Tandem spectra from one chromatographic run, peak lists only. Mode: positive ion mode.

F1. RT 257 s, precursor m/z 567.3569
| m/z | rel. int. |
|---|---|
| 439.2979 | 100 |
| 445.3214 | 94 |
| 410.4046 | 93 |
| 477.1314 | 82 |
| 327.1398 | 80 |
| 349.8956 | 80 |
| 389.4542 | 80 |
| 268.1612 | 78 |
| 338.8524 | 76 |
| 378.8476 | 76 |
| 456.7849 | 70 |
| 521.9789 | 70 |
| 378.8825 | 69 |
| 563.9379 | 67 |
| 205.1316 | 65 |
| 425.1551 | 65 |
| 472.2530 | 63 |
| 265.1127 | 61 |
| 293.2344 | 61 |
| 524.8384 | 57 |
| 565.3140 | 56 |
| 386.3730 | 52 |

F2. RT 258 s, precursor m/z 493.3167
| m/z | rel. int. |
|---|---|
| 354.8047 | 100 |
| 449.8437 | 90 |
| 296.1009 | 89 |
| 359.8613 | 81 |
| 344.8544 | 77 |
| 417.9711 | 73 |
| 201.0275 | 70 |
| 362.9868 | 70 |
| 377.8140 | 69 |
| 418.8586 | 69 |
| 301.9898 | 66 |
| 181.0835 | 64 |
| 370.9821 | 64 |
| 333.8153 | 63 |
| 336.9171 | 63 |
| 325.1772 | 61 |
| 378.8476 | 61 |
| 427.9874 | 61 |
| 260.9101 | 57 |
| 126.0024 | 54 |
| 383.1599 | 53 |
| 309.1639 | 50 |

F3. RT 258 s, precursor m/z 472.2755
| m/z | rel. int. |
|---|---|
| 133.0837 | 100 |
| 188.1013 | 87 |
| 469.7503 | 79 |
| 166.0844 | 79 |
| 102.0754 | 64 |
| 470.2583 | 54 |
| 133.1062 | 51 |
| 134.0954 | 47 |
| 144.0745 | 47 |
| 293.1432 | 46 |
| 382.8719 | 45 |
| 265.1583 | 43 |
| 404.3870 | 43 |
| 316.8828 | 42 |
| 385.2668 | 42 |
| 177.1122 | 41 |
| 196.0860 | 38 |
| 412.1728 | 37 |
| 412.8883 | 36 |
| 117.0886 | 36 |
| 231.0325 | 36 |
| 430.8831 | 36 |

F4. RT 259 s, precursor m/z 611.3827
| m/z | rel. int. |
|---|---|
| 490.9643 | 100 |
| 395.1745 | 98 |
| 513.8668 | 98 |
| 473.1879 | 94 |
| 393.9331 | 92 |
| 609.3750 | 88 |
| 191.1152 | 73 |
| 604.1341 | 73 |
| 251.1591 | 65 |
| 410.8081 | 65 |
| 421.0328 | 65 |
| 609.3334 | 65 |
| 266.9893 | 63 |
| 219.0193 | 58 |
| 299.1364 | 58 |
| 465.7919 | 58 |
| 220.9410 | 56 |
| 472.8113 | 54 |
| 296.8722 | 52 |
| 101.9488 | 48 |
| 456.1686 | 48 |
| 248.0962 | 46 |

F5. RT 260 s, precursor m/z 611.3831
| m/z | rel. int. |
|---|---|
| 488.4581 | 100 |
| 609.3355 | 98 |
| 499.0812 | 77 |
| 428.2305 | 74 |
| 412.9165 | 72 |
| 363.1082 | 71 |
| 466.9438 | 71 |
| 549.2599 | 69 |
| 133.0855 | 68 |
| 401.9252 | 58 |
| 105.0671 | 57 |
| 263.1688 | 55 |
| 341.2088 | 55 |
| 346.0605 | 55 |
| 609.4338 | 55 |
| 429.2031 | 51 |
| 514.3360 | 51 |
| 488.9597 | 49 |
| 389.0145 | 48 |
| 400.9083 | 48 |
| 442.8972 | 43 |
| 437.9017 | 40 |

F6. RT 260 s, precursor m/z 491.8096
| m/z | rel. int. |
|---|---|
| 488.2980 | 100 |
| 188.1037 | 62 |
| 144.0754 | 51 |
| 489.2965 | 50 |
| 467.9335 | 46 |
| 133.0853 | 45 |
| 180.0752 | 44 |
| 397.2424 | 44 |
| 166.0887 | 43 |
| 435.2319 | 41 |
| 447.9252 | 41 |
| 385.8217 | 40 |
| 490.1751 | 40 |
| 425.8573 | 39 |
| 384.8293 | 38 |
| 443.5215 | 38 |
| 233.0790 | 37 |
| 375.8669 | 37 |
| 177.1121 | 35 |
| 191.1096 | 35 |
| 324.9871 | 35 |
| 341.8709 | 35 |

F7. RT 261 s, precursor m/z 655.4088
| m/z | rel. int. |
|---|---|
| 500.8794 | 100 |
| 564.7280 | 100 |
| 376.0136 | 98 |
| 512.9694 | 98 |
| 339.0139 | 95 |
| 531.7098 | 93 |
| 618.4688 | 93 |
| 441.2946 | 89 |
| 626.7625 | 84 |
| 575.8929 | 77 |
| 557.1903 | 75 |
| 423.8473 | 66 |
| 516.5278 | 66 |
| 613.9431 | 66 |
| 590.7512 | 59 |
| 554.7640 | 57 |
| 597.7670 | 52 |
| 236.0542 | 50 |
| 571.1265 | 50 |
| 521.9065 | 43 |
| 499.2148 | 36 |
| 446.8771 | 32 |

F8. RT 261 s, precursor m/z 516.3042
| m/z | rel. int. |
|---|---|
| 133.0843 | 100 |
| 444.2010 | 77 |
| 394.9807 | 59 |
| 421.0574 | 58 |
| 394.9372 | 55 |
| 422.1485 | 54 |
| 136.0593 | 52 |
| 279.1646 | 52 |
| 188.1005 | 51 |
| 424.8969 | 49 |
| 499.1703 | 49 |
| 478.1714 | 48 |
| 281.1100 | 47 |
| 333.2449 | 47 |
| 393.2185 | 47 |
| 454.3086 | 47 |
| 232.1259 | 46 |
| 494.2422 | 46 |
| 133.0603 | 45 |
| 495.1541 | 43 |
| 187.0266 | 40 |
| 413.1108 | 40 |

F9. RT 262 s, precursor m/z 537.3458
| m/z | rel. int. |
|---|---|
| 375.9017 | 100 |
| 535.3115 | 95 |
| 447.8412 | 86 |
| 295.9641 | 79 |
| 146.9120 | 77 |
| 325.1379 | 76 |
| 211.0981 | 73 |
| 345.9088 | 65 |
| 480.7470 | 65 |
| 484.4153 | 65 |
| 535.3878 | 65 |
| 325.9136 | 64 |
| 422.8481 | 62 |
| 246.9033 | 61 |
| 401.0041 | 61 |
| 153.0518 | 58 |
| 267.0089 | 58 |
| 241.0495 | 56 |
| 318.3442 | 55 |
| 450.5028 | 55 |
| 339.8793 | 53 |
| 271.1225 | 52 |

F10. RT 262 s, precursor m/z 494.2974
| m/z | rel. int. |
|---|---|
| 133.0844 | 100 |
| 492.2883 | 76 |
| 382.8322 | 72 |
| 430.4453 | 58 |
| 492.7565 | 58 |
| 151.0173 | 57 |
| 366.9033 | 57 |
| 491.2688 | 57 |
| 343.2192 | 56 |
| 491.7718 | 56 |
| 155.0998 | 53 |
| 418.3947 | 51 |
| 131.0749 | 50 |
| 397.2466 | 49 |
| 203.1270 | 47 |
| 312.2374 | 47 |
| 450.8282 | 47 |
| 221.1423 | 46 |
| 311.2007 | 46 |
| 364.3040 | 46 |
| 177.1096 | 44 |
| 429.7766 | 44 |

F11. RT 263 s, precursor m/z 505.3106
| m/z | rel. int. |
|---|---|
| 367.1779 | 100 |
| 430.0490 | 93 |
| 377.8066 | 90 |
| 322.9560 | 80 |
| 185.0909 | 75 |
| 193.0904 | 75 |
| 200.1397 | 75 |
| 279.1845 | 75 |
| 438.3102 | 71 |
| 440.1915 | 71 |
| 502.3058 | 71 |
| 419.2338 | 69 |
| 391.7871 | 68 |
| 503.2341 | 66 |
| 133.0887 | 64 |
| 386.8586 | 64 |
| 302.8138 | 61 |
| 177.1122 | 59 |
| 191.0987 | 59 |
| 473.2617 | 58 |
| 380.8923 | 54 |
| 448.8526 | 54 |

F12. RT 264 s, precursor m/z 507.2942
| m/z | rel. int. |
|---|---|
| 504.2612 | 100 |
| 411.6758 | 96 |
| 505.7238 | 96 |
| 374.9066 | 82 |
| 377.0639 | 73 |
| 411.1631 | 72 |
| 449.8185 | 69 |
| 205.0889 | 67 |
| 372.4020 | 67 |
| 234.8935 | 66 |
| 339.1273 | 66 |
| 400.8884 | 66 |
| 421.8499 | 64 |
| 410.1830 | 63 |
| 447.2556 | 63 |
| 385.1378 | 60 |
| 389.2108 | 60 |
| 446.8096 | 60 |
| 505.2942 | 57 |
| 267.0380 | 55 |
| 454.2490 | 55 |
| 370.1776 | 54 |

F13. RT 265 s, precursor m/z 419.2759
| m/z | rel. int. |
|---|---|
| 237.1163 | 100 |
| 276.8812 | 87 |
| 253.8695 | 85 |
| 235.1284 | 78 |
| 377.8915 | 78 |
| 244.0623 | 76 |
| 338.8562 | 76 |
| 365.8517 | 76 |
| 250.1633 | 69 |
| 355.1311 | 69 |
| 364.1557 | 69 |
| 374.8527 | 69 |
| 212.8773 | 65 |
| 229.0883 | 65 |
| 402.3043 | 61 |
| 123.0795 | 59 |
| 273.1021 | 56 |
| 198.1398 | 54 |
| 133.0855 | 52 |
| 216.0660 | 52 |
| 355.7578 | 52 |
| 389.2343 | 52 |

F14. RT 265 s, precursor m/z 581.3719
| m/z | rel. int. |
|---|---|
| 432.1770 | 100 |
| 404.8273 | 82 |
| 406.3264 | 82 |
| 335.8768 | 81 |
| 454.4696 | 77 |
| 458.9869 | 76 |
| 259.0105 | 71 |
| 346.8755 | 71 |
| 415.9513 | 71 |
| 446.8710 | 69 |
| 484.3932 | 69 |
| 183.1328 | 68 |
| 492.0143 | 65 |
| 169.0426 | 63 |
| 125.1326 | 61 |
| 376.8784 | 60 |
| 491.0259 | 60 |
| 301.0913 | 56 |
| 376.8369 | 56 |
| 422.0911 | 56 |
| 233.1853 | 55 |
| 409.8324 | 55 |

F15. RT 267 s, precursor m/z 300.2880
| m/z | rel. int. |
|---|---|
| 140.1436 | 100 |
| 141.1465 | 40 |
| 263.7319 | 38 |
| 264.7368 | 34 |
| 209.1515 | 22 |
| 255.0899 | 21 |
| 254.1230 | 20 |
| 229.8871 | 18 |
| 298.2348 | 17 |
| 177.0935 | 17 |
| 208.1741 | 17 |
| 218.0069 | 17 |
| 228.1131 | 17 |
| 94.0725 | 16 |
| 219.0426 | 16 |
| 221.9003 | 16 |
| 260.9100 | 16 |
| 156.0927 | 16 |
| 213.1153 | 16 |
| 231.1442 | 16 |
| 238.1532 | 16 |
| 275.2033 | 16 |

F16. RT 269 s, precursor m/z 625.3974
| m/z | rel. int. |
|---|---|
| 623.3632 | 100 |
| 457.8914 | 66 |
| 191.0957 | 60 |
| 346.8938 | 58 |
| 404.6909 | 57 |
| 157.1014 | 55 |
| 434.4306 | 54 |
| 454.2233 | 51 |
| 470.8352 | 50 |
| 622.4343 | 49 |
| 347.8992 | 47 |
| 344.1783 | 46 |
| 419.7837 | 45 |
| 469.0403 | 43 |
| 510.2768 | 43 |
| 176.1069 | 42 |
| 507.7128 | 42 |
| 591.8056 | 41 |
| 441.2858 | 37 |
| 511.2979 | 37 |
| 530.2097 | 37 |
| 397.1866 | 36 |

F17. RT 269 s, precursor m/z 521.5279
| m/z | rel. int. |
|---|---|
| 433.4729 | 100 |
| 423.9944 | 95 |
| 386.3964 | 85 |
| 333.0520 | 83 |
| 277.1626 | 81 |
| 442.9681 | 80 |
| 442.4990 | 78 |
| 226.1514 | 75 |
| 251.1229 | 75 |
| 426.8681 | 75 |
| 494.8481 | 75 |
| 499.1165 | 75 |
| 486.2608 | 71 |
| 405.8128 | 69 |
| 212.0532 | 68 |
| 326.2368 | 68 |
| 383.4365 | 68 |
| 451.0348 | 68 |
| 462.9608 | 66 |
| 403.7985 | 64 |
| 445.9389 | 64 |
| 489.4832 | 64 |

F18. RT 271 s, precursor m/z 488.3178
| m/z | rel. int. |
|---|---|
| 414.2732 | 100 |
| 261.1414 | 71 |
| 116.0827 | 68 |
| 370.3649 | 68 |
| 486.7171 | 66 |
| 307.1546 | 64 |
| 323.1415 | 64 |
| 332.8666 | 64 |
| 338.9804 | 63 |
| 413.2567 | 63 |
| 253.7551 | 62 |
| 374.8330 | 62 |
| 470.2889 | 62 |
| 314.0648 | 61 |
| 238.8816 | 59 |
| 328.8120 | 59 |
| 190.1119 | 58 |
| 257.1174 | 58 |
| 393.9523 | 58 |
| 134.0906 | 57 |
| 345.8676 | 57 |
| 351.8639 | 57 |

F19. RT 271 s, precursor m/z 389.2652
| m/z | rel. int. |
|---|---|
| 203.1011 | 100 |
| 291.8861 | 58 |
| 140.9545 | 57 |
| 226.1094 | 55 |
| 317.3927 | 53 |
| 253.1055 | 51 |
| 121.0278 | 49 |
| 164.9811 | 49 |
| 282.8743 | 49 |
| 293.1524 | 48 |
| 240.8946 | 47 |
| 178.1199 | 46 |
| 371.1390 | 46 |
| 221.0709 | 45 |
| 206.1389 | 43 |
| 253.1435 | 42 |
| 304.1274 | 42 |
| 140.1503 | 41 |
| 255.0121 | 41 |
| 364.2123 | 41 |
| 366.2130 | 41 |
| 205.1308 | 38 |

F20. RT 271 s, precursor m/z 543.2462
| m/z | rel. int. |
|---|---|
| 335.1364 | 100 |
| 336.1345 | 36 |
| 136.0739 | 29 |
| 499.2086 | 25 |
| 95.0111 | 19 |
| 213.0135 | 16 |
| 511.1896 | 15 |
| 329.4005 | 14 |
| 431.4941 | 14 |
| 428.2104 | 13 |
| 363.2216 | 12 |
| 395.4826 | 12 |
| 320.1373 | 12 |
| 191.1066 | 12 |
| 353.1718 | 12 |
| 498.2141 | 12 |
| 455.1950 | 11 |
| 373.4316 | 11 |
| 352.7941 | 10 |
| 385.9777 | 10 |
| 466.1685 | 10 |
| 515.2341 | 10 |

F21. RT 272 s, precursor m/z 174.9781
| m/z | rel. int. |
|---|---|
| 174.9752 | 100 |
| 138.9601 | 96 |
| 134.9979 | 43 |
| 116.9485 | 39 |
| 134.9433 | 39 |
| 139.0212 | 39 |
| 120.9534 | 33 |
| 152.9555 | 32 |
| 156.9659 | 32 |
| 124.9722 | 31 |
| 160.1043 | 31 |
| 115.0514 | 29 |
| 161.9935 | 28 |
| 172.0993 | 28 |
| 94.9025 | 23 |
| 90.9143 | 11 |

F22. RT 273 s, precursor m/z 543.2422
| m/z | rel. int. |
|---|---|
| 335.1407 | 100 |
| 499.2008 | 58 |
| 336.1392 | 41 |
| 498.1998 | 40 |
| 292.1447 | 30 |
| 397.4841 | 28 |
| 136.0750 | 26 |
| 353.1682 | 24 |
| 428.2096 | 24 |
| 456.1936 | 23 |
| 251.1147 | 22 |
| 385.0399 | 22 |
| 395.9975 | 22 |
| 133.0854 | 21 |
| 472.1878 | 21 |
| 456.7592 | 21 |
| 477.1877 | 20 |
| 386.9246 | 20 |
| 109.0351 | 20 |
| 309.1637 | 20 |
| 377.4657 | 20 |
| 411.1628 | 20 |

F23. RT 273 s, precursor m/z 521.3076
| m/z | rel. int. |
|---|---|
| 517.1199 | 100 |
| 296.1590 | 98 |
| 348.9691 | 83 |
| 359.1441 | 77 |
| 377.1758 | 75 |
| 212.1546 | 71 |
| 347.1644 | 71 |
| 434.0365 | 71 |
| 506.2741 | 69 |
| 209.0209 | 67 |
| 281.0696 | 67 |
| 373.7395 | 67 |
| 398.8741 | 67 |
| 233.1365 | 65 |
| 502.2204 | 65 |
| 282.8777 | 62 |
| 394.1579 | 62 |
| 377.1023 | 60 |
| 95.0092 | 58 |
| 383.8067 | 58 |
| 486.1378 | 58 |
| 519.4171 | 58 |

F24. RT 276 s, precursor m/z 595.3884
| m/z | rel. int. |
|---|---|
| 534.7560 | 100 |
| 399.7728 | 96 |
| 463.1060 | 96 |
| 505.7634 | 87 |
| 315.9405 | 85 |
| 336.8034 | 85 |
| 107.9673 | 83 |
| 342.9937 | 81 |
| 523.3069 | 81 |
| 300.2833 | 75 |
| 159.1210 | 69 |
| 520.7739 | 69 |
| 550.7714 | 69 |
| 593.3057 | 67 |
| 409.1914 | 62 |
| 539.2067 | 62 |
| 357.8965 | 60 |
| 402.8109 | 60 |
| 241.1108 | 56 |
| 133.9823 | 54 |
| 593.3652 | 54 |
| 438.8720 | 50 |

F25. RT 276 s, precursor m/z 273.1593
| m/z | rel. int. |
|---|---|
| 197.9631 | 100 |
| 113.0999 | 95 |
| 189.1115 | 94 |
| 200.9398 | 89 |
| 253.1371 | 77 |
| 145.1008 | 74 |
| 174.8992 | 74 |
| 198.9276 | 72 |
| 100.0205 | 71 |
| 131.0861 | 71 |
| 159.1184 | 71 |
| 231.1401 | 69 |
| 154.9880 | 68 |
| 264.1411 | 66 |
| 121.0976 | 63 |
| 244.1428 | 63 |
| 254.9231 | 62 |
| 199.0623 | 60 |
| 205.0170 | 60 |
| 107.0881 | 58 |
| 169.0139 | 57 |
| 242.9253 | 57 |

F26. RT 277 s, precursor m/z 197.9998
| m/z | rel. int. |
|---|---|
| 120.9537 | 100 |
| 138.9575 | 47 |
| 105.0690 | 44 |
| 176.9765 | 43 |
| 158.9719 | 42 |
| 73.0325 | 40 |
| 146.9600 | 40 |
| 156.9612 | 40 |
| 140.9584 | 39 |
| 136.9753 | 35 |
| 122.9491 | 32 |
| 159.9682 | 32 |
| 192.9960 | 32 |
| 116.9808 | 31 |
| 137.9671 | 31 |
| 157.9657 | 29 |
| 174.9825 | 29 |
| 139.0047 | 28 |
| 116.9270 | 27 |
| 157.0290 | 27 |
| 166.9632 | 26 |
| 150.9559 | 25 |

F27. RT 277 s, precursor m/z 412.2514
| m/z | rel. int. |
|---|---|
| 233.1273 | 100 |
| 409.2277 | 98 |
| 181.1127 | 93 |
| 410.2242 | 92 |
| 324.3806 | 90 |
| 335.3914 | 88 |
| 337.3589 | 83 |
| 177.1119 | 82 |
| 228.1009 | 82 |
| 337.2822 | 82 |
| 301.1368 | 80 |
| 102.0652 | 73 |
| 370.8859 | 73 |
| 252.1564 | 72 |
| 254.9326 | 70 |
| 345.2829 | 68 |
| 354.8831 | 68 |
| 371.8679 | 65 |
| 409.7271 | 65 |
| 389.3831 | 62 |
| 140.1404 | 60 |
| 232.9176 | 60 |

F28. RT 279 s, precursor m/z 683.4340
| m/z | rel. int. |
|---|---|
| 681.3975 | 100 |
| 467.8730 | 83 |
| 494.1533 | 67 |
| 681.4405 | 62 |
| 293.1595 | 61 |
| 289.0945 | 54 |
| 345.2019 | 50 |
| 456.5382 | 50 |
| 524.8384 | 50 |
| 412.2857 | 49 |
| 488.2996 | 49 |
| 550.7861 | 49 |
| 631.7797 | 49 |
| 502.2340 | 47 |
| 641.1442 | 47 |
| 259.1065 | 46 |
| 441.8380 | 46 |
| 506.7537 | 46 |
| 332.7797 | 44 |
| 490.8891 | 42 |
| 644.1968 | 40 |
| 567.8156 | 39 |

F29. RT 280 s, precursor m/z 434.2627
| m/z | rel. int. |
|---|---|
| 336.9648 | 100 |
| 343.8685 | 95 |
| 158.0885 | 76 |
| 387.2109 | 75 |
| 140.1359 | 73 |
| 353.1498 | 73 |
| 143.1037 | 71 |
| 384.8841 | 71 |
| 432.2455 | 71 |
| 334.9255 | 68 |
| 368.9113 | 68 |
| 133.0924 | 67 |
| 371.8493 | 67 |
| 316.9572 | 65 |
| 329.1193 | 65 |
| 372.1410 | 65 |
| 429.8302 | 65 |
| 303.1671 | 64 |
| 214.7749 | 62 |
| 372.2447 | 62 |
| 411.8514 | 62 |
| 250.1098 | 60 |

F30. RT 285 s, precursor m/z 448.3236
| m/z | rel. int. |
|---|---|
| 225.1632 | 100 |
| 209.1348 | 80 |
| 291.9238 | 76 |
| 253.8981 | 70 |
| 196.1919 | 68 |
| 256.9294 | 66 |
| 373.9785 | 66 |
| 375.2304 | 66 |
| 184.1227 | 62 |
| 446.3217 | 61 |
| 226.9124 | 53 |
| 265.1258 | 53 |
| 313.1946 | 53 |
| 389.2540 | 53 |
| 348.2559 | 52 |
| 364.8474 | 52 |
| 295.2420 | 51 |
| 368.8271 | 51 |
| 229.1666 | 48 |
| 413.2846 | 48 |
| 281.1833 | 46 |
| 379.3593 | 46 |

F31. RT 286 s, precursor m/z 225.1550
| m/z | rel. int. |
|---|---|
| 138.9664 | 100 |
| 112.0020 | 52 |
| 177.0908 | 41 |
| 174.9783 | 39 |
| 134.9425 | 38 |
| 169.0607 | 38 |
| 86.0582 | 37 |
| 124.8944 | 37 |
| 148.9581 | 37 |
| 195.1032 | 37 |
| 121.0322 | 36 |
| 126.9716 | 36 |
| 149.0174 | 35 |
| 120.9539 | 32 |
| 136.9591 | 32 |
| 182.0972 | 31 |
| 196.1221 | 31 |
| 169.9962 | 31 |
| 185.0094 | 31 |
| 122.1031 | 30 |
| 124.0749 | 30 |
| 101.9487 | 29 |

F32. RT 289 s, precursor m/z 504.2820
| m/z | rel. int. |
|---|---|
| 317.1733 | 100 |
| 478.2583 | 97 |
| 109.0726 | 94 |
| 364.6688 | 89 |
| 139.0049 | 81 |
| 454.2619 | 77 |
| 167.0586 | 73 |
| 236.1245 | 73 |
| 144.9836 | 71 |
| 227.9090 | 69 |
| 235.1254 | 69 |
| 462.2292 | 69 |
| 407.0088 | 66 |
| 476.2669 | 65 |
| 349.1963 | 63 |
| 321.2147 | 61 |
| 357.8632 | 61 |
| 359.8238 | 61 |
| 390.3190 | 61 |
| 363.1918 | 60 |
| 392.8436 | 60 |
| 332.0795 | 58 |

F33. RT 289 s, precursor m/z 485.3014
| m/z | rel. int. |
|---|---|
| 412.2872 | 100 |
| 430.2987 | 95 |
| 169.1074 | 42 |
| 431.3000 | 41 |
| 466.3067 | 40 |
| 337.2538 | 38 |
| 358.2323 | 37 |
| 460.5576 | 37 |
| 188.9258 | 36 |
| 460.8609 | 36 |
| 195.0951 | 35 |
| 238.0951 | 35 |
| 227.1374 | 34 |
| 253.1122 | 33 |
| 470.2894 | 33 |
| 250.1885 | 32 |
| 413.2934 | 32 |
| 470.3218 | 32 |
| 448.3322 | 32 |
| 369.8868 | 30 |
| 410.8417 | 30 |
| 428.8610 | 30 |

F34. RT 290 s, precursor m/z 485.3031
| m/z | rel. int. |
|---|---|
| 430.2985 | 100 |
| 413.2861 | 81 |
| 412.2807 | 76 |
| 448.2964 | 71 |
| 431.3091 | 63 |
| 359.8845 | 48 |
| 420.9270 | 47 |
| 428.8596 | 43 |
| 235.1592 | 43 |
| 364.8439 | 43 |
| 446.8666 | 43 |
| 337.1806 | 42 |
| 403.3278 | 40 |
| 261.1227 | 38 |
| 248.9750 | 37 |
| 399.1771 | 37 |
| 410.8972 | 37 |
| 428.8985 | 37 |
| 449.3633 | 37 |
| 464.5517 | 37 |
| 482.7306 | 37 |
| 385.4625 | 37 |

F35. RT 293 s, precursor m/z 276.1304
| m/z | rel. int. |
|---|---|
| 234.9501 | 100 |
| 216.9413 | 46 |
| 187.1301 | 38 |
| 198.9305 | 37 |
| 200.9459 | 36 |
| 145.0437 | 31 |
| 195.9134 | 30 |
| 82.0442 | 30 |
| 100.9765 | 30 |
| 146.1075 | 30 |
| 198.1092 | 30 |
| 252.9636 | 29 |
| 152.9509 | 28 |
| 186.9314 | 28 |
| 198.1344 | 28 |
| 241.9590 | 28 |
| 115.0239 | 28 |
| 250.1352 | 28 |
| 103.1077 | 27 |
| 96.9338 | 26 |
| 194.9118 | 26 |
| 97.1220 | 25 |

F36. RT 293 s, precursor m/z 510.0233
| m/z | rel. int. |
|---|---|
| 474.2584 | 100 |
| 344.7218 | 78 |
| 350.1680 | 77 |
| 454.7078 | 73 |
| 377.0837 | 72 |
| 307.1553 | 64 |
| 507.2979 | 61 |
| 143.1086 | 58 |
| 155.0107 | 58 |
| 415.8909 | 58 |
| 325.7342 | 57 |
| 448.0774 | 55 |
| 473.3919 | 55 |
| 169.0739 | 54 |
| 257.1850 | 54 |
| 376.9098 | 54 |
| 437.1279 | 54 |
| 430.3259 | 53 |
| 163.0977 | 51 |
| 177.1071 | 51 |
| 347.1688 | 51 |
| 429.9667 | 51 |

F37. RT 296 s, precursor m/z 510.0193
| m/z | rel. int. |
|---|---|
| 463.2653 | 100 |
| 508.2941 | 90 |
| 371.3121 | 87 |
| 203.0957 | 82 |
| 474.2572 | 76 |
| 199.1217 | 75 |
| 475.2727 | 70 |
| 468.0671 | 67 |
| 235.0888 | 64 |
| 493.9634 | 64 |
| 395.1943 | 63 |
| 452.8208 | 63 |
| 464.8088 | 63 |
| 198.1259 | 61 |
| 425.0487 | 61 |
| 179.0618 | 60 |
| 327.2048 | 60 |
| 413.2484 | 58 |
| 173.0932 | 55 |
| 380.8145 | 54 |
| 384.8646 | 54 |
| 480.1624 | 54 |

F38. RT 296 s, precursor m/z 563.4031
| m/z | rel. int. |
|---|---|
| 261.1076 | 100 |
| 297.9603 | 82 |
| 483.1545 | 73 |
| 420.4653 | 72 |
| 249.1507 | 67 |
| 491.5775 | 65 |
| 124.1017 | 63 |
| 328.3759 | 58 |
| 333.8919 | 58 |
| 150.0942 | 57 |
| 465.0234 | 57 |
| 557.2513 | 56 |
| 95.0869 | 53 |
| 61.9965 | 52 |
| 419.1889 | 51 |
| 284.1482 | 49 |
| 133.0855 | 48 |
| 301.1674 | 48 |
| 364.2204 | 48 |
| 498.7746 | 47 |
| 504.2525 | 43 |
| 526.2487 | 43 |

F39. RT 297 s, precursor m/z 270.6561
| m/z | rel. int. |
|---|---|
| 244.1327 | 100 |
| 213.1298 | 64 |
| 181.0753 | 62 |
| 212.0995 | 62 |
| 206.1161 | 60 |
| 208.1039 | 57 |
| 253.1418 | 57 |
| 161.1384 | 56 |
| 188.8244 | 55 |
| 129.0659 | 52 |
| 224.0193 | 51 |
| 231.1321 | 51 |
| 199.0934 | 49 |
| 182.0891 | 48 |
| 190.9417 | 48 |
| 228.0830 | 48 |
| 124.1171 | 47 |
| 195.9743 | 47 |
| 225.0960 | 47 |
| 145.1009 | 46 |
| 163.0821 | 46 |
| 166.0797 | 46 |

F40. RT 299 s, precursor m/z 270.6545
| m/z | rel. int. |
|---|---|
| 121.1176 | 100 |
| 201.1064 | 100 |
| 143.0892 | 96 |
| 153.0540 | 91 |
| 131.0884 | 90 |
| 217.9452 | 83 |
| 95.0693 | 79 |
| 244.1321 | 79 |
| 215.9576 | 76 |
| 172.0968 | 73 |
| 155.1145 | 67 |
| 264.9603 | 67 |
| 191.0847 | 66 |
| 206.1161 | 66 |
| 219.1015 | 66 |
| 224.1236 | 66 |
| 178.0850 | 64 |
| 231.1472 | 64 |
| 188.1085 | 63 |
| 194.0038 | 61 |
| 238.0672 | 61 |
| 209.1497 | 60 |

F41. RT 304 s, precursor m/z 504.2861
| m/z | rel. int. |
|---|---|
| 426.8645 | 100 |
| 302.1665 | 98 |
| 445.2966 | 98 |
| 176.0755 | 96 |
| 323.3926 | 94 |
| 390.3297 | 92 |
| 300.1632 | 90 |
| 362.0511 | 90 |
| 245.1489 | 86 |
| 430.8626 | 84 |
| 140.1431 | 82 |
| 276.1367 | 82 |
| 489.2989 | 82 |
| 323.3640 | 80 |
| 266.1691 | 78 |
| 490.3032 | 76 |
| 386.9095 | 75 |
| 201.1236 | 73 |
| 309.9451 | 73 |
| 423.1634 | 73 |
| 323.2208 | 71 |
| 422.1486 | 71 |

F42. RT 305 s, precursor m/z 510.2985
| m/z | rel. int. |
|---|---|
| 368.8579 | 100 |
| 482.1752 | 95 |
| 145.1035 | 88 |
| 377.8956 | 83 |
| 116.0443 | 80 |
| 429.8262 | 80 |
| 492.2708 | 80 |
| 507.3380 | 80 |
| 164.9354 | 78 |
| 185.1017 | 75 |
| 266.1705 | 73 |
| 298.1975 | 73 |
| 163.0391 | 69 |
| 282.1388 | 69 |
| 491.2292 | 69 |
| 236.1704 | 68 |
| 283.1527 | 68 |
| 289.1388 | 68 |
| 447.8792 | 68 |
| 471.6697 | 68 |
| 472.2707 | 68 |
| 139.0167 | 66 |

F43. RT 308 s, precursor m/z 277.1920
| m/z | rel. int. |
|---|---|
| 198.9269 | 100 |
| 215.9139 | 47 |
| 226.9064 | 44 |
| 127.0098 | 43 |
| 195.0311 | 43 |
| 137.0710 | 40 |
| 172.1256 | 40 |
| 199.9284 | 40 |
| 220.0720 | 40 |
| 138.9673 | 39 |
| 205.9619 | 39 |
| 193.1123 | 38 |
| 252.9538 | 38 |
| 132.0931 | 37 |
| 248.1055 | 36 |
| 234.9508 | 35 |
| 149.1349 | 34 |
| 170.9682 | 34 |
| 164.0673 | 33 |
| 184.9662 | 33 |
| 134.9494 | 33 |
| 183.0897 | 31 |

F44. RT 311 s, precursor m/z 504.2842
| m/z | rel. int. |
|---|---|
| 486.2501 | 100 |
| 488.3012 | 98 |
| 316.1605 | 91 |
| 276.1929 | 89 |
| 502.2835 | 89 |
| 193.0793 | 85 |
| 390.3311 | 83 |
| 476.3169 | 81 |
| 226.1786 | 79 |
| 357.0204 | 79 |
| 387.0700 | 79 |
| 461.7416 | 79 |
| 488.2076 | 79 |
| 502.3326 | 79 |
| 364.2547 | 77 |
| 220.1696 | 76 |
| 250.1791 | 76 |
| 309.2376 | 76 |
| 487.2573 | 76 |
| 349.1257 | 74 |
| 495.9516 | 74 |
| 275.1783 | 72 |

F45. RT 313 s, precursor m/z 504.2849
| m/z | rel. int. |
|---|---|
| 502.4623 | 100 |
| 160.0389 | 91 |
| 280.1895 | 88 |
| 280.2795 | 88 |
| 486.2479 | 86 |
| 253.1564 | 83 |
| 268.1938 | 79 |
| 449.3706 | 78 |
| 447.3861 | 76 |
| 485.0504 | 76 |
| 238.1196 | 74 |
| 364.1709 | 74 |
| 104.0373 | 72 |
| 147.0881 | 72 |
| 443.0018 | 72 |
| 279.1200 | 69 |
| 484.2749 | 69 |
| 228.0441 | 67 |
| 445.8929 | 67 |
| 115.0707 | 66 |
| 281.1098 | 66 |
| 307.1270 | 66 |

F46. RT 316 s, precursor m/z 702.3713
| m/z | rel. int. |
|---|---|
| 262.2503 | 100 |
| 280.2609 | 36 |
| 263.2572 | 26 |
| 261.0344 | 20 |
| 281.2706 | 20 |
| 246.2439 | 15 |
| 693.9152 | 15 |
| 506.1449 | 14 |
| 251.2412 | 13 |
| 244.2117 | 12 |
| 329.8853 | 12 |
| 262.1624 | 12 |
| 264.9185 | 11 |
| 321.1808 | 11 |
| 145.0508 | 11 |
| 187.1082 | 11 |
| 522.2886 | 11 |
| 259.1676 | 11 |
| 504.3062 | 11 |
| 145.9944 | 10 |
| 258.9465 | 10 |
| 262.3011 | 10 |

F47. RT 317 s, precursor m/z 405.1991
| m/z | rel. int. |
|---|---|
| 262.2505 | 100 |
| 350.0392 | 80 |
| 245.2267 | 55 |
| 403.2283 | 48 |
| 351.0442 | 46 |
| 262.1399 | 44 |
| 347.1426 | 43 |
| 223.1298 | 38 |
| 319.8766 | 36 |
| 203.1837 | 35 |
| 392.0393 | 33 |
| 178.0246 | 32 |
| 284.9439 | 31 |
| 122.0945 | 31 |
| 221.1068 | 31 |
| 289.0034 | 31 |
| 317.1096 | 31 |
| 208.1358 | 30 |
| 286.1947 | 30 |
| 365.1023 | 30 |
| 293.1358 | 29 |
| 401.0998 | 29 |

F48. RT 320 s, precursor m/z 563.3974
| m/z | rel. int. |
|---|---|
| 392.8552 | 100 |
| 129.0931 | 79 |
| 157.1314 | 71 |
| 347.0200 | 71 |
| 108.0729 | 69 |
| 470.2525 | 68 |
| 155.0328 | 67 |
| 363.2080 | 67 |
| 387.1989 | 64 |
| 467.9290 | 64 |
| 313.0219 | 60 |
| 383.9240 | 60 |
| 251.1796 | 58 |
| 345.1982 | 58 |
| 443.1233 | 58 |
| 201.0698 | 57 |
| 254.0249 | 57 |
| 294.0871 | 57 |
| 309.1674 | 57 |
| 373.0321 | 57 |
| 500.2645 | 57 |
| 535.8434 | 57 |

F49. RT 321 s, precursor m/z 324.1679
| m/z | rel. int. |
|---|---|
| 126.0308 | 100 |
| 283.0787 | 90 |
| 303.0092 | 84 |
| 237.1049 | 76 |
| 128.9981 | 67 |
| 271.9127 | 66 |
| 195.1006 | 65 |
| 230.1619 | 65 |
| 202.0871 | 61 |
| 137.0617 | 58 |
| 242.1259 | 58 |
| 284.9874 | 58 |
| 258.0695 | 57 |
| 135.0489 | 55 |
| 178.0165 | 55 |
| 284.2990 | 55 |
| 285.0697 | 55 |
| 176.9718 | 54 |
| 156.0281 | 53 |
| 227.1403 | 53 |
| 234.9422 | 53 |
| 249.1883 | 51 |

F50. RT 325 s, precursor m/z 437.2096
| m/z | rel. int. |
|---|---|
| 211.0772 | 100 |
| 297.9115 | 98 |
| 160.1267 | 89 |
| 253.1402 | 89 |
| 109.0641 | 87 |
| 217.0879 | 87 |
| 243.0989 | 87 |
| 280.2591 | 87 |
| 322.0724 | 83 |
| 114.1033 | 81 |
| 225.0719 | 79 |
| 125.0389 | 77 |
| 142.0980 | 77 |
| 247.1311 | 77 |
| 325.9775 | 77 |
| 262.9617 | 75 |
| 237.1282 | 74 |
| 269.1428 | 74 |
| 386.8577 | 72 |
| 107.0839 | 70 |
| 136.9520 | 70 |
| 297.1494 | 70 |

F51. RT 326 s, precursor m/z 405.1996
| m/z | rel. int. |
|---|---|
| 350.0323 | 100 |
| 262.2474 | 35 |
| 403.2904 | 24 |
| 267.1353 | 23 |
| 403.2010 | 23 |
| 119.0449 | 22 |
| 356.1628 | 22 |
| 339.2236 | 21 |
| 287.2090 | 21 |
| 352.0393 | 21 |
| 215.1831 | 21 |
| 292.9581 | 21 |
| 319.9116 | 20 |
| 290.9550 | 20 |
| 319.2569 | 20 |
| 332.0291 | 20 |
| 362.2473 | 19 |
| 245.2282 | 19 |
| 306.1379 | 19 |
| 362.8916 | 19 |
| 153.0490 | 18 |
| 370.9243 | 18 |

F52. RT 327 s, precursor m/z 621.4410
| m/z | rel. int. |
|---|---|
| 475.3804 | 100 |
| 432.0193 | 98 |
| 425.2203 | 95 |
| 420.4320 | 86 |
| 619.3886 | 81 |
| 257.1205 | 79 |
| 233.2124 | 75 |
| 250.1818 | 74 |
| 193.0347 | 72 |
| 394.2011 | 72 |
| 477.4875 | 72 |
| 440.1990 | 70 |
| 516.9069 | 70 |
| 437.1945 | 68 |
| 379.0991 | 65 |
| 409.1874 | 65 |
| 583.6459 | 65 |
| 301.0460 | 63 |
| 394.8732 | 61 |
| 593.3410 | 61 |
| 487.5517 | 60 |
| 261.1157 | 58 |

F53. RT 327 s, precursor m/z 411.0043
| m/z | rel. int. |
|---|---|
| 408.9909 | 100 |
| 353.9187 | 73 |
| 351.9223 | 44 |
| 355.9174 | 23 |
| 264.2700 | 21 |
| 262.2514 | 21 |
| 322.9945 | 19 |
| 260.0206 | 15 |
| 263.2516 | 15 |
| 367.9258 | 14 |
| 341.0105 | 12 |
| 354.9232 | 12 |
| 122.1033 | 10 |
| 200.0468 | 10 |
| 177.0964 | 10 |
| 403.1274 | 10 |
| 107.0863 | 10 |
| 219.0488 | 10 |
| 335.1479 | 10 |
| 151.1421 | 9 |
| 222.0845 | 9 |
| 260.2357 | 9 |

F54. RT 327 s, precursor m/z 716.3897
| m/z | rel. int. |
|---|---|
| 276.2640 | 100 |
| 261.0402 | 51 |
| 294.2780 | 49 |
| 105.0723 | 28 |
| 295.2877 | 26 |
| 163.0595 | 25 |
| 558.6996 | 23 |
| 277.2720 | 21 |
| 493.0925 | 21 |
| 194.9729 | 21 |
| 437.1957 | 21 |
| 233.2250 | 21 |
| 321.2700 | 20 |
| 133.0901 | 20 |
| 221.0831 | 20 |
| 247.2475 | 20 |
| 177.0858 | 19 |
| 574.8904 | 19 |
| 248.2384 | 19 |
| 536.2586 | 19 |
| 121.1090 | 18 |
| 299.0436 | 18 |

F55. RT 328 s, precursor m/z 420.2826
| m/z | rel. int. |
|---|---|
| 360.2427 | 100 |
| 290.1685 | 50 |
| 322.9954 | 36 |
| 291.1752 | 36 |
| 250.1729 | 35 |
| 225.1253 | 33 |
| 361.2456 | 31 |
| 255.0380 | 23 |
| 277.1516 | 23 |
| 284.1986 | 23 |
| 266.1911 | 22 |
| 379.2006 | 22 |
| 95.0598 | 21 |
| 224.1078 | 21 |
| 162.0495 | 21 |
| 362.7331 | 21 |
| 251.1876 | 20 |
| 266.1413 | 20 |
| 292.1709 | 20 |
| 293.1359 | 20 |
| 316.9856 | 20 |
| 411.8618 | 19 |

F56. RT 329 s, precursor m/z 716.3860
| m/z | rel. int. |
|---|---|
| 276.2680 | 100 |
| 294.2784 | 59 |
| 277.2697 | 33 |
| 259.2445 | 23 |
| 261.0350 | 23 |
| 682.3088 | 20 |
| 111.0206 | 19 |
| 223.8528 | 17 |
| 320.2540 | 17 |
| 618.0233 | 17 |
| 94.0649 | 17 |
| 174.9495 | 17 |
| 171.1765 | 16 |
| 236.0878 | 16 |
| 192.9299 | 16 |
| 225.1261 | 16 |
| 107.9633 | 16 |
| 210.1794 | 15 |
| 371.9337 | 15 |
| 296.2826 | 14 |
| 356.1089 | 14 |
| 485.2479 | 14 |

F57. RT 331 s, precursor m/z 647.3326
| m/z | rel. int. |
|---|---|
| 350.0403 | 100 |
| 368.0536 | 92 |
| 262.2454 | 74 |
| 369.0546 | 33 |
| 367.9747 | 32 |
| 245.2201 | 28 |
| 295.9534 | 28 |
| 183.1191 | 28 |
| 261.2379 | 28 |
| 263.2717 | 27 |
| 235.2227 | 26 |
| 280.2492 | 25 |
| 284.1645 | 25 |
| 99.0575 | 24 |
| 391.0698 | 24 |
| 510.7351 | 24 |
| 297.1324 | 24 |
| 337.0994 | 24 |
| 452.0284 | 24 |
| 240.0211 | 22 |
| 361.1685 | 22 |
| 482.5852 | 22 |

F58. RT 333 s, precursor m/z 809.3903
| m/z | rel. int. |
|---|---|
| 350.0414 | 100 |
| 512.0936 | 62 |
| 647.3049 | 46 |
| 791.3646 | 38 |
| 530.1019 | 37 |
| 368.0482 | 36 |
| 262.2493 | 35 |
| 594.2773 | 29 |
| 531.1005 | 28 |
| 648.3032 | 28 |
| 595.9719 | 26 |
| 611.3313 | 25 |
| 513.1040 | 24 |
| 310.1689 | 23 |
| 311.0072 | 23 |
| 552.9412 | 22 |
| 331.1802 | 22 |
| 304.2316 | 21 |
| 369.0714 | 21 |
| 427.0694 | 21 |
| 716.9990 | 21 |
| 332.0211 | 20 |

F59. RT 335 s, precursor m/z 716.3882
| m/z | rel. int. |
|---|---|
| 276.2670 | 100 |
| 294.2769 | 42 |
| 277.2704 | 39 |
| 260.2481 | 30 |
| 259.2437 | 29 |
| 247.2399 | 28 |
| 699.2933 | 23 |
| 460.0617 | 21 |
| 250.2480 | 20 |
| 647.5450 | 20 |
| 126.1387 | 19 |
| 194.1980 | 19 |
| 489.9543 | 19 |
| 695.3304 | 19 |
| 261.0354 | 18 |
| 108.0873 | 18 |
| 245.2219 | 18 |
| 123.0771 | 17 |
| 550.9726 | 17 |
| 578.4647 | 17 |
| 705.4232 | 17 |
| 233.1729 | 17 |

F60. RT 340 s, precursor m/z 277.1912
| m/z | rel. int. |
|---|---|
| 137.0592 | 100 |
| 130.9998 | 65 |
| 112.0274 | 55 |
| 109.0622 | 48 |
| 134.0885 | 47 |
| 122.9779 | 45 |
| 216.9452 | 44 |
| 235.1681 | 42 |
| 107.0852 | 41 |
| 127.0771 | 41 |
| 198.9391 | 41 |
| 98.9745 | 39 |
| 105.0671 | 39 |
| 151.0726 | 39 |
| 179.9097 | 39 |
| 141.9868 | 38 |
| 146.0135 | 36 |
| 162.1077 | 36 |
| 183.0009 | 36 |
| 134.9350 | 35 |
| 175.1338 | 34 |
| 252.9634 | 34 |

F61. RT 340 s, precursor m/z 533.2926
| m/z | rel. int. |
|---|---|
| 202.1296 | 100 |
| 147.0254 | 93 |
| 280.2704 | 92 |
| 215.9140 | 89 |
| 423.0403 | 89 |
| 489.4572 | 85 |
| 134.9934 | 81 |
| 385.2121 | 81 |
| 334.8490 | 79 |
| 353.1872 | 79 |
| 127.0368 | 77 |
| 129.0954 | 77 |
| 133.9848 | 77 |
| 393.1473 | 76 |
| 211.1414 | 73 |
| 138.1193 | 71 |
| 225.0395 | 71 |
| 262.2623 | 69 |
| 203.0472 | 66 |
| 293.1459 | 66 |
| 316.0896 | 66 |
| 504.4178 | 66 |

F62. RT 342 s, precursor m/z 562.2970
| m/z | rel. int. |
|---|---|
| 283.0202 | 100 |
| 265.0097 | 15 |
| 431.0520 | 14 |
| 214.0403 | 11 |
| 263.1653 | 11 |
| 185.0446 | 10 |
| 309.0693 | 10 |
| 357.1591 | 10 |
| 215.0869 | 9 |
| 562.2918 | 9 |
| 302.2462 | 9 |
| 333.2372 | 9 |
| 371.9986 | 9 |
| 556.9172 | 9 |
| 203.0521 | 9 |
| 337.1069 | 8 |
| 395.1741 | 8 |
| 461.0399 | 8 |
| 462.3143 | 8 |
| 280.2794 | 8 |
| 301.0255 | 8 |
| 387.1009 | 8 |

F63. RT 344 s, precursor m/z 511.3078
| m/z | rel. int. |
|---|---|
| 509.2635 | 100 |
| 215.1801 | 96 |
| 145.1008 | 70 |
| 104.1143 | 63 |
| 175.1493 | 59 |
| 445.3335 | 51 |
| 205.1427 | 47 |
| 461.0310 | 47 |
| 194.0997 | 46 |
| 94.0725 | 45 |
| 201.1260 | 44 |
| 122.1031 | 44 |
| 131.0898 | 44 |
| 133.0968 | 44 |
| 228.0528 | 43 |
| 349.1882 | 43 |
| 411.8570 | 43 |
| 149.0958 | 42 |
| 239.1862 | 42 |
| 326.9343 | 41 |
| 141.0655 | 40 |
| 177.1569 | 40 |

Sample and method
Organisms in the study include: Acropora, Porites
Acquired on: maXis
Run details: transect sample: B; material: coral or algae tissue disc; extract: 70% methanol; setting: Starbuck island; method: maXis qTOF positive mode
Data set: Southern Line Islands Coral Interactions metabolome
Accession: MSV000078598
